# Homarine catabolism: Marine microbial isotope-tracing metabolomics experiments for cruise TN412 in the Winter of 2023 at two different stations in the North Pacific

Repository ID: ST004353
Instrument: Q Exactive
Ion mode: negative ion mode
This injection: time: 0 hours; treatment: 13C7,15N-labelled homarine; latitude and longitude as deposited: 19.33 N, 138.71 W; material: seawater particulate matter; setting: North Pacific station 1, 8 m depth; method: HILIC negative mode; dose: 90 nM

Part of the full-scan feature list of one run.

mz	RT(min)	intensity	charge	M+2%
290.902	8.30	2.7e4	-	-
105.045	8.32	3.7e4	-	-
228.070	8.33	3.8e4	-	-
78.918	8.33	3.5e4	-	-
162.041	8.35	2.3e5	-	-
199.170	8.35	4.1e4	-	-
134.035	8.35	4.0e4	-	-
214.082	8.36	1.2e5	-	-
85.028	8.38	1.1e5	-	-
141.001	8.38	9.5e4	-	-
111.019	8.39	3.6e4	-	-
109.941	8.41	5.8e4	-	-
212.018	8.42	5.5e4	-	-
157.051	8.42	2.9e4	-	-
154.086	8.42	2.9e4	-	-
65.013	8.44	6.4e4	-	-
92.024	8.44	3.6e4	-	-
151.039	8.44	3.0e4	-	-
406.903	8.44	2.9e4	-	-
120.056	8.45	3.7e4	-	-
216.934	8.45	3.3e4	-	-
150.016	8.47	5.7e4	-	-
238.127	8.47	3.4e4	-	-
83.024	8.49	1.7e5	-	-
159.029	8.49	9.6e4	-	-
139.937	8.49	4.9e4	-	-
114.019	8.49	3.1e4	-	-
145.051	8.50	5.4e4	-	-
68.013	8.50	4.8e4	-	-
96.984	8.50	2.5e4	-	-
157.012	8.52	3.9e4	-	-
129.055	8.52	3.2e4	-	-
80.916	8.53	1.5e5	-	-
228.932	8.53	1.5e5	-	-
96.959	8.53	1.4e5	-	-
78.918	8.53	1.2e5	-	-
312.012	8.53	9.9e4	-	-
166.957	8.53	9.3e4	-	-
112.985	8.53	7.4e4	-	-
239.113	8.53	3.7e4	-	-
